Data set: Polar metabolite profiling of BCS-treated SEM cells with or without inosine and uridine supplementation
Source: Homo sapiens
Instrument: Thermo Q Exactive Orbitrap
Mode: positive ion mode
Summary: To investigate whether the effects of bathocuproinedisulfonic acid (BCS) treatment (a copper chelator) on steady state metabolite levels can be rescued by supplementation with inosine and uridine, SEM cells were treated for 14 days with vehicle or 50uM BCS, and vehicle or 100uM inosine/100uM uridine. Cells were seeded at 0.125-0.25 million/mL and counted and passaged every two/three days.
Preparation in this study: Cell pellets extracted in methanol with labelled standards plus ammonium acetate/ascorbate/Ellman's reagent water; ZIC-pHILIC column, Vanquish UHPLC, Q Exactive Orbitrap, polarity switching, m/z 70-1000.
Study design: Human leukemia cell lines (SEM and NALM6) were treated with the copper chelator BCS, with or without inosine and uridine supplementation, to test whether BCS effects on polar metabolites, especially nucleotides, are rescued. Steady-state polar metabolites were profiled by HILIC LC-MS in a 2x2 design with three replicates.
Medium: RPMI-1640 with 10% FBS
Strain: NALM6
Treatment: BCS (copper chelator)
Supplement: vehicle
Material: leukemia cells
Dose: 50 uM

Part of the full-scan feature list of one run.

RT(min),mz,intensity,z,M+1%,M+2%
6.50,307.065,3.1e6,1,12,-
6.50,249.108,2.8e6,1,10,-
6.56,175.108,4.0e6,1,6,-
6.56,166.053,2.7e6,-,-,-
6.58,232.081,1.4e6,-,-,-
6.66,166.053,4.5e6,1,5,-
6.66,172.067,1.4e6,-,-,-
6.70,204.087,1.4e6,-,-,-
6.77,166.053,3.0e6,-,-,-
6.81,247.057,5.0e6,1,9,-
6.83,185.056,1.3e6,-,-,-
6.85,203.066,3.5e6,-,-,-
6.87,252.107,1.6e6,-,-,-
6.89,319.005,8.9e6,1,10,8
6.91,306.129,1.4e7,1,12,-
6.91,323.012,6.2e6,1,7,10
6.91,104.071,2.0e6,-,-,-
6.93,250.092,3.2e6,-,-,-
6.93,294.081,1.3e6,1,12,-
6.93,84.044,1.2e6,-,-,-
6.95,173.056,1.3e6,-,-,-
6.97,192.050,8.3e7,1,7,1
6.97,122.081,1.1e7,1,5,-
7.04,74.096,2.5e6,-,-,-
7.06,205.068,4.6e6,-,-,-
7.12,247.092,1.4e6,-,-,-
7.12,247.140,1.4e6,-,-,-
7.20,390.114,4.8e6,1,14,5
7.20,130.159,2.7e6,-,-,-
7.22,343.161,1.4e6,1,16,-
7.24,344.108,5.4e6,1,12,-
7.24,165.087,2.5e6,-,-,-
7.31,219.097,2.4e6,1,8,-
7.39,132.076,2.4e8,-,-,-
7.39,133.069,5.8e6,-,-,-
7.41,257.997,1.3e6,-,-,-
7.43,441.162,1.9e7,1,20,3
7.43,118.086,9.0e6,-,-,-
7.43,102.055,5.3e6,-,-,-
7.43,130.159,3.8e6,1,10,-
7.43,132.118,1.3e6,-,-,-
7.45,104.107,1.9e7,-,-,-
7.45,258.123,1.9e6,-,-,-
7.47,120.065,1.8e7,-,-,-
7.47,280.091,2.3e6,-,-,-
7.47,310.112,1.8e6,-,-,-
7.49,412.116,5.7e6,1,15,-
7.49,132.116,2.6e6,-,-,-
7.49,258.221,2.1e6,-,-,-
7.49,132.061,1.7e6,-,-,-
7.49,411.120,1.5e6,-,-,-
7.49,132.034,1.3e6,-,-,-
7.50,666.131,2.8e6,1,29,-
7.52,125.000,3.2e6,-,-,-
7.52,122.096,2.0e6,-,-,-
7.52,132.083,1.8e6,-,-,-
7.52,274.091,1.1e6,-,-,-
7.52,442.127,1.1e6,-,-,-
7.52,446.159,1.1e6,-,-,-
7.54,258.110,5.7e8,1,9,1
7.54,102.055,7.0e6,-,-,-
7.54,133.074,6.5e6,1,6,-
7.54,284.106,1.7e6,-,-,-
7.56,132.076,6.2e8,1,0,-
7.56,133.069,1.3e7,1,3,-
7.56,86.060,7.1e6,1,6,-
7.56,184.073,2.4e6,-,-,-
7.56,389.179,1.3e6,-,-,-
7.58,133.080,2.9e7,1,10,-
7.58,125.076,6.1e6,-,-,-
7.58,129.066,5.7e6,1,8,-
7.58,258.000,1.9e6,-,-,-
7.58,259.107,1.8e6,-,-,-
7.58,258.091,1.6e6,-,-,-
7.60,132.066,2.4e8,1,6,1
7.60,104.107,2.8e7,1,6,-
7.60,133.074,6.3e6,1,6,-
7.60,258.098,3.9e6,-,-,-
7.60,258.095,3.9e6,-,-,-
7.60,114.055,2.2e6,-,-,-
7.60,362.083,2.2e6,-,-,-
7.60,114.066,1.9e6,-,-,-
7.60,293.097,1.7e6,-,-,-
7.60,309.129,1.1e6,-,-,-
7.62,116.071,1.3e7,-,-,-
7.62,102.055,8.7e6,-,-,-
7.62,233.077,3.1e6,-,-,-
7.62,177.043,1.4e6,-,-,-
7.64,499.056,2.6e6,-,-,-
7.64,132.116,2.0e6,-,-,-
7.64,251.124,1.5e6,-,-,-
7.64,258.217,1.2e6,-,-,-
7.64,225.072,1.1e6,-,-,-
7.66,715.062,7.2e6,1,7,60
7.66,74.060,2.6e6,-,-,-
7.66,719.056,1.7e6,-,-,-
7.68,120.065,3.3e7,1,5,-
7.68,102.055,8.5e6,-,-,-
7.68,711.068,8.4e6,1,8,107
7.68,446.053,4.1e6,-,-,-
7.68,355.068,1.6e6,1,23,-
7.68,393.049,1.4e6,-,-,-
7.68,707.074,1.1e6,-,-,-
7.70,203.066,2.2e7,1,7,-
7.70,174.040,1.4e7,1,7,-
7.70,125.076,8.1e6,-,-,-
7.70,338.049,4.7e6,-,-,-
7.70,709.071,4.5e6,1,8,-
7.70,338.341,4.2e6,1,27,-
7.70,256.104,3.9e6,1,9,-
7.70,340.046,3.8e6,-,-,-
7.70,185.056,3.5e6,1,9,-
7.70,444.056,3.4e6,-,-,-
7.70,336.052,2.7e6,-,-,-
7.70,497.059,2.2e6,-,-,-
7.70,448.050,2.1e6,-,-,-
7.70,189.037,2.1e6,-,-,-
7.70,342.044,1.9e6,-,-,-
7.70,190.035,1.7e6,-,-,-
7.70,501.053,1.7e6,-,-,-
7.70,177.039,1.7e6,-,-,-
7.70,179.040,1.6e6,-,-,-
7.70,319.063,1.5e6,-,-,-
7.70,314.107,1.5e6,-,-,-
7.70,307.065,1.5e6,-,-,-
7.70,132.037,1.4e6,-,-,-
7.70,391.052,1.4e6,-,-,-
7.70,149.044,1.4e6,-,-,-
7.70,296.097,1.4e6,-,-,-
7.70,156.029,1.4e6,-,-,-
7.70,285.046,1.3e6,-,-,-
7.70,208.045,1.3e6,-,-,-
7.70,107.065,1.1e6,-,-,-
7.70,432.143,1.1e6,-,-,-
7.70,287.043,1.1e6,-,-,-
7.70,167.045,1.1e6,-,-,-
7.70,84.044,1.1e6,-,-,-
7.71,90.055,2.2e7,1,4,-
7.71,212.095,1.9e7,1,8,4
7.71,333.086,1.9e7,1,12,4
7.71,336.089,2.9e6,-,-,-
7.71,393.102,1.1e6,-,-,-
7.73,332.561,3.2e6,2,44,-
7.73,210.061,3.1e6,1,8,-
7.73,209.077,1.9e6,-,-,-
7.73,146.045,1.4e6,-,-,-
7.75,348.070,1.5e7,1,10,2
7.75,94.062,3.5e6,-,-,-
7.75,232.042,3.0e6,-,-,-
7.75,136.061,1.5e6,-,-,-
7.75,191.066,1.3e6,-,-,-
7.77,378.150,1.6e6,1,16,-
7.79,170.058,1.5e7,1,5,-
7.79,329.145,3.9e6,1,13,-
7.79,410.073,2.0e6,-,-,-
7.81,249.108,3.8e6,1,12,-
7.81,374.130,1.6e6,1,16,-
7.81,281.097,1.1e6,-,-,-
7.87,100.112,1.5e6,-,-,-
7.87,146.092,1.4e6,-,-,-
7.87,141.999,1.4e6,-,-,-
7.89,84.044,9.0e6,-,-,-
7.89,136.062,1.3e6,-,-,-
7.89,147.069,1.1e6,-,-,-
7.91,148.080,9.0e6,-,-,-
7.91,130.045,1.6e6,-,-,-
7.93,664.116,1.0e7,1,27,8
7.94,437.092,1.2e6,-,-,-
7.96,126.022,1.3e7,-,-,-
7.96,101.071,4.5e6,-,-,-
7.96,169.058,1.8e6,-,-,-
7.96,123.055,1.5e6,-,-,-
8.00,130.045,2.8e6,-,-,-
8.00,348.139,1.3e6,-,-,-
8.02,130.090,1.4e6,-,-,-
8.02,147.125,1.1e6,-,-,-
8.04,130.010,2.0e6,-,-,-
8.04,130.054,2.0e6,-,-,-
8.04,147.029,1.6e6,-,-,-
8.06,84.044,2.0e7,-,-,-
8.06,148.060,5.3e6,-,-,-
8.06,90.055,4.7e6,-,-,-
8.06,130.055,2.4e6,-,-,-
8.08,101.071,6.6e6,1,5,-
8.08,148.004,1.6e6,-,-,-
8.10,130.050,4.1e8,1,6,1
8.10,147.076,3.7e8,1,6,1
8.10,126.022,1.3e8,1,2,4
8.10,110.027,9.0e6,1,3,5
8.10,148.073,2.7e6,-,-,-
8.10,167.048,2.7e6,-,-,-
8.10,108.011,1.3e6,-,-,-
8.10,626.079,1.2e6,1,18,31
8.12,171.076,9.5e6,1,9,-
8.12,251.036,9.5e6,1,5,8
8.12,773.075,1.8e6,1,20,-
8.12,131.047,1.7e6,-,-,-
8.12,376.051,1.2e6,-,-,-
8.14,501.066,2.1e6,1,16,16
8.16,148.060,1.0e7,-,-,-
8.16,132.065,9.3e6,-,-,-
8.16,666.132,1.4e6,-,-,-
8.19,102.055,3.8e6,-,-,-
8.19,120.065,3.5e6,-,-,-
8.19,144.982,1.5e6,-,-,-
8.19,293.097,1.4e6,-,-,-
8.21,90.055,1.2e7,1,4,-
8.21,130.089,1.6e6,-,-,-
8.21,147.123,1.2e6,-,-,-
8.21,203.066,1.2e6,-,-,-
8.21,394.078,1.1e6,1,25,-
8.23,537.041,1.1e6,-,-,-
8.25,129.018,2.7e6,-,-,-
8.25,360.060,2.4e6,-,-,-
8.25,276.071,1.3e6,-,-,-
8.27,233.076,6.1e6,1,8,-
8.27,347.071,3.0e6,-,-,-
8.27,368.081,1.6e6,-,-,-
8.29,257.076,2.0e6,-,-,-
8.31,333.086,2.1e7,1,12,4
8.31,361.056,8.5e6,1,16,2
8.31,141.018,5.2e6,-,-,-
8.31,383.038,4.2e6,1,13,-
8.31,336.089,3.6e6,-,-,-
8.31,191.066,2.2e6,1,8,-
8.31,329.061,1.4e6,1,12,-
8.33,177.039,2.3e7,1,8,-
8.33,263.087,4.1e6,1,10,-
8.33,378.083,3.3e6,-,-,-
8.33,199.021,3.0e6,1,7,-
8.33,194.066,2.7e6,1,8,-
8.33,95.013,2.3e6,1,7,-
8.33,210.061,1.6e6,-,-,-
8.33,382.042,1.1e6,-,-,-
8.35,133.061,6.9e7,1,4,1
8.35,132.066,6.6e6,-,-,-
8.35,87.055,5.6e6,1,5,-
8.35,104.071,3.0e6,1,6,-
8.35,116.034,2.9e6,-,-,-
8.35,294.081,1.6e6,-,-,-
8.38,156.042,3.7e6,-,-,-
8.38,252.107,1.3e6,1,11,-
8.40,130.010,1.4e6,-,-,-
8.40,175.071,1.3e6,-,-,-
8.42,148.053,2.6e6,-,-,-
8.42,508.110,2.1e6,1,24,-
8.42,184.082,1.6e6,-,-,-
8.42,85.028,1.3e6,-,-,-
8.44,184.065,1.8e6,-,-,-
8.44,184.064,1.5e6,-,-,-
8.46,84.044,4.2e7,1,4,-
8.46,154.074,1.0e7,-,-,-
8.46,149.057,2.4e6,-,-,-
8.48,148.060,5.7e8,1,6,1
8.48,184.073,2.4e8,1,6,1
8.48,102.055,3.5e7,1,4,-
8.48,136.064,3.1e6,-,-,-
8.48,131.034,2.5e6,-,-,-
8.48,206.055,1.5e6,-,-,-
8.50,367.138,2.0e6,-,-,-
8.50,130.046,1.7e6,-,-,-
8.50,130.011,1.3e6,-,-,-
8.52,125.000,1.5e6,-,-,-
8.54,147.076,3.8e7,-,-,-
8.54,106.050,6.8e6,-,-,-
8.56,84.044,3.9e7,-,-,-
8.56,216.063,6.0e6,1,6,-
8.56,76.039,4.6e6,1,4,-
8.59,106.050,1.1e7,1,3,-
8.59,132.077,1.0e7,-,-,-
8.59,131.053,8.7e6,-,-,-
8.59,118.061,3.0e6,-,-,-
8.61,399.144,4.5e6,1,19,4
8.61,118.086,4.3e6,-,-,-
8.61,132.065,3.9e6,1,7,-
8.61,98.984,1.6e6,-,-,-
8.63,110.057,1.8e6,-,-,-
8.63,688.133,1.1e6,1,34,-
8.63,144.065,1.1e6,-,-,-
8.65,180.087,1.7e6,-,-,-
8.65,88.039,1.1e6,-,-,-
8.69,162.076,5.7e6,-,-,-
8.69,118.086,4.8e6,-,-,-
8.69,159.076,3.6e6,1,7,-
8.71,505.069,1.1e8,1,21,8
8.71,508.073,1.9e7,1,18,8
8.71,176.103,3.7e6,-,-,-
8.71,306.075,3.1e6,1,13,-
8.71,139.055,1.9e6,-,-,-
8.71,527.051,1.7e6,1,22,10
8.73,140.011,2.7e6,-,-,-
8.75,263.087,7.6e6,1,10,-
8.75,477.080,2.4e6,-,-,-
8.77,134.045,2.5e6,1,6,-
8.79,173.021,3.3e7,1,3,1
8.79,98.984,9.8e6,-,-,-
8.79,345.034,3.0e6,1,8,-
8.79,320.073,1.5e6,-,-,-
8.81,437.092,1.1e6,1,21,-
8.82,195.003,3.5e6,1,5,-
8.82,410.073,1.6e6,1,17,-
8.84,130.159,1.9e6,-,-,-
8.86,321.092,1.9e6,1,13,-
8.88,118.086,4.9e6,-,-,-
8.88,250.092,4.2e6,1,11,-
8.88,419.081,1.8e6,1,18,-
8.88,489.114,1.7e6,1,19,-
8.92,148.060,8.4e7,-,-,-
8.92,166.071,1.8e7,-,-,-
8.92,320.061,1.9e6,-,-,-
9.00,315.058,2.4e6,-,-,-
9.00,245.113,1.5e6,1,15,-
9.02,428.036,5.0e6,1,12,-
9.02,212.043,3.1e6,-,-,-
9.04,296.064,9.5e6,1,9,-
9.04,320.108,1.2e6,-,-,-
9.09,130.159,2.5e6,-,-,-
9.09,262.050,2.0e6,-,-,-
9.09,608.089,1.1e6,1,21,-
9.17,166.071,7.5e7,1,5,1
9.17,131.053,1.7e6,-,-,-
9.19,137.046,3.5e6,-,-,-
9.19,360.113,1.6e6,-,-,-
9.27,293.097,2.1e7,1,10,2
9.27,231.097,3.2e6,1,10,-
9.27,275.087,2.4e6,1,12,-
9.28,277.139,2.6e6,1,14,-
9.30,349.054,1.1e7,1,10,2
9.30,137.046,6.5e6,1,5,-
9.32,210.061,9.2e6,1,7,2
9.32,120.065,3.5e6,-,-,-
9.32,142.026,3.0e6,-,-,-
9.32,224.076,1.9e6,-,-,-
9.32,226.180,1.6e6,1,16,-
9.32,490.073,1.1e6,1,16,-
9.34,192.050,8.4e6,1,7,-
9.34,338.341,2.3e6,-,-,-
9.36,233.027,5.2e6,1,7,-
9.36,174.040,2.9e6,-,-,-
9.36,365.068,2.2e6,-,-,-
9.38,329.145,1.9e6,1,18,-
9.42,230.066,1.7e6,-,-,-
9.42,288.071,1.6e6,1,12,-
9.44,165.087,6.6e6,-,-,-
9.44,278.087,3.5e6,1,12,-
9.44,321.092,2.4e6,-,-,-
9.44,319.077,2.1e6,-,-,-
9.44,296.097,1.6e6,-,-,-
9.44,322.076,1.4e6,-,-,-
9.44,239.066,1.3e6,-,-,-
9.44,277.103,1.2e6,-,-,-
9.44,232.081,1.2e6,-,-,-
9.48,263.123,6.7e6,1,11,-
9.48,231.011,4.4e6,1,7,-
9.48,314.074,2.8e6,1,8,-
9.59,386.095,2.7e6,1,13,-
9.59,335.073,1.2e6,1,11,-
9.65,104.107,4.5e6,1,5,-
9.67,234.108,8.7e6,1,8,1
9.79,148.060,7.5e6,-,-,-
9.81,347.072,1.1e6,1,9,-
9.94,148.060,6.1e6,-,-,-
9.94,321.092,1.2e6,-,-,-
9.96,347.058,1.3e6,-,-,-
9.96,261.071,1.1e6,1,10,-
9.98,346.124,4.6e6,1,14,3
10.00,342.103,1.9e6,1,12,-
10.06,136.062,1.5e6,-,-,-
10.08,210.061,2.7e6,1,7,16
10.08,442.063,1.2e6,1,15,-
10.10,231.011,6.5e6,1,7,2
10.12,226.056,7.3e6,1,7,2
10.17,291.129,3.7e6,1,10,-
10.17,737.993,2.4e6,1,33,21
10.17,365.082,2.2e6,1,13,-
10.19,344.108,2.0e6,1,17,-
10.21,508.003,1.7e7,1,12,3
10.21,136.062,2.5e6,-,-,-
10.23,212.095,1.1e7,1,7,5
10.23,529.971,4.5e6,1,25,14
10.23,570.998,2.3e6,1,30,16
10.35,177.051,3.7e7,1,5,1
10.35,134.045,3.4e7,1,5,1
10.35,159.040,5.6e6,1,5,-
10.35,88.039,2.4e6,1,3,-
10.35,116.034,1.3e6,-,-,-
10.37,199.033,7.0e6,1,5,-
10.37,382.078,2.5e6,1,15,-
10.43,362.119,1.4e7,1,14,2
10.46,375.114,4.0e6,1,15,3
10.50,470.080,1.0e7,1,14,4
10.52,277.102,2.3e6,1,11,-
10.58,242.642,2.1e6,2,23,-
10.68,231.011,4.1e6,1,7,2
10.74,165.088,3.7e6,-,-,-
10.80,156.077,4.3e6,-,-,-
10.83,184.073,8.8e6,-,-,-
10.85,344.108,6.8e6,1,14,2
10.95,156.077,5.1e6,-,-,-
10.99,247.056,1.3e6,1,8,-
